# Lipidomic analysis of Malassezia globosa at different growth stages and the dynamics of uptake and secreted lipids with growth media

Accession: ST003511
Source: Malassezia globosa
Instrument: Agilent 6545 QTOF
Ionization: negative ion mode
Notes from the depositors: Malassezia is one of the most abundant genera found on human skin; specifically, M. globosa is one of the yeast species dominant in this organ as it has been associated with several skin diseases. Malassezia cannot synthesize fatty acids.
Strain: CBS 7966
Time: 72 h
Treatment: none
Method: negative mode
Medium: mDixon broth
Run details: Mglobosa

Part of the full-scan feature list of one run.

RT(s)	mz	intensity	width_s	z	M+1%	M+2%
1281	428.272	1.4e3	4	-	-	-
1281	444.322	1.2e3	5	-	-	-
1281	371.066	1.2e3	4	-	-	-
1281	487.361	1.1e3	2	-	-	-
1281	260.008	1.0e3	7	-	-	-
1281	206.014	8.8e2	4	-	-	-
1282	458.316	2.0e3	5	-	-	-
1282	456.304	1.9e3	3	-	-	-
1282	191.000	1.7e3	5	-	-	-
1282	460.333	1.4e3	5	-	-	-
1282	1454.338	1.3e3	3	-	-	-
1282	1502.157	1.3e3	6	1	74	57
1282	413.310	1.2e3	5	-	-	-
1282	114.005	1.2e3	4	-	-	-
1282	1439.192	1.1e3	6	1	128	-
1282	461.331	1.4e3	6	-	-	-
1282	284.269	1.2e3	3	-	-	-
1282	431.301	1.0e3	2	-	-	-
1282	305.048	9.2e2	6	-	-	-
1282	160.008	8.9e2	5	-	-	-
1282	290.055	1.7e3	7	-	-	-
1282	261.004	1.7e3	5	-	-	-
1282	509.318	1.5e3	3	-	-	-
1282	769.621	1.3e3	6	1	62	-
1282	144.052	1.0e3	6	-	-	-
1283	1501.158	1.6e3	5	-	-	-
1283	205.052	1.2e3	8	-	-	-
1283	274.060	1.1e3	4	-	-	-
1283	161.005	9.6e2	12	-	-	-
1284	202.002	9.3e2	8	-	-	-
1284	146.013	8.8e2	4	-	-	-
1286	399.313	1.3e3	7	-	-	-
1286	134.865	9.9e2	9	-	-	-
1286	281.249	9.3e2	25	-	-	-
1287	218.031	1.0e3	4	-	-	-
1288	157.012	1.3e3	9	-	-	-
1288	162.008	1.1e3	3	-	-	-
1289	217.012	8.9e2	9	-	-	-
1289	444.354	9.3e2	7	-	-	-
1289	112.007	9.0e2	20	-	-	-
1291	559.312	1.0e3	8	-	-	-
1291	206.014	9.4e2	7	-	-	-
1292	128.002	1.3e3	10	-	-	-
1292	235.023	9.1e2	8	-	-	-
1292	205.051	1.1e3	3	-	-	-
1293	104.000	8.8e2	7	-	-	-
1293	559.332	1.3e3	3	-	-	-
1293	157.013	1.3e3	13	-	-	-
1294	415.316	1.5e3	5	-	-	-
1294	425.257	9.6e2	2	-	-	-
1294	134.894	1.7e3	3	-	-	-
1294	1507.364	1.0e3	5	1	114	93
1295	128.998	1.1e3	8	-	-	-
1295	381.233	1.0e3	9	-	-	-
1296	982.988	1.2e3	6	-	-	-
1296	335.013	1.1e3	13	-	-	-
1297	1670.400	1.8e3	4	-	-	-
1297	247.062	9.0e2	8	-	-	-
1298	513.329	9.8e2	6	-	-	-
1298	1678.395	1.0e3	4	1	57	-
1298	1601.408	9.3e2	4	1	121	-
1298	443.319	9.2e2	4	-	-	-
1298	530.321	1.7e3	23	-	-	-
1299	146.012	1.3e3	4	-	-	-
1299	415.311	1.4e3	6	-	-	-
1300	1020.717	1.7e3	4	1	64	-
1300	202.999	9.5e2	6	-	-	-
1300	1839.430	1.5e3	4	-	-	-
1300	1792.440	1.0e3	4	1	87	92
1301	1019.717	1.8e3	5	2	92	-
1301	1022.212	1.0e3	4	-	-	-
1301	461.331	1.0e3	4	-	-	-
1301	149.009	1.3e3	5	-	-	-
1301	241.058	9.1e2	6	-	-	-
1301	1840.432	9.0e2	4	-	-	-
1302	1021.215	1.3e3	6	-	-	-
1302	1765.440	1.0e3	4	1	123	-
1302	206.014	9.6e2	8	-	-	-
1302	1832.437	9.4e2	5	-	-	-
1303	147.009	1.7e3	1	-	-	-
1304	186.956	1.1e3	16	-	-	-
1304	297.154	1.0e3	11	-	-	-
1304	175.874	9.5e2	2	-	-	-
1305	170.833	9.1e2	24	-	-	-
1305	559.325	1.3e3	16	1	47	-
1305	157.014	1.2e3	3	-	-	-
1305	118.000	9.9e2	3	-	-	-
1305	312.173	9.7e2	3	-	-	-
1306	163.003	1.2e3	17	-	-	-
1306	234.025	9.5e2	7	-	-	-
1307	501.308	1.3e3	20	-	-	-
1307	149.004	8.7e2	4	-	-	-
1307	162.007	1.1e3	4	-	-	-
1308	957.970	9.2e2	13	-	-	-
1308	371.066	1.1e3	5	-	-	-
1308	1641.351	1.6e3	5	1	144	-
1308	298.049	1.0e3	2	-	-	-
1309	297.048	1.8e3	6	-	-	-
1309	112.006	1.5e3	5	-	-	-
1309	558.316	8.8e2	4	-	-	-
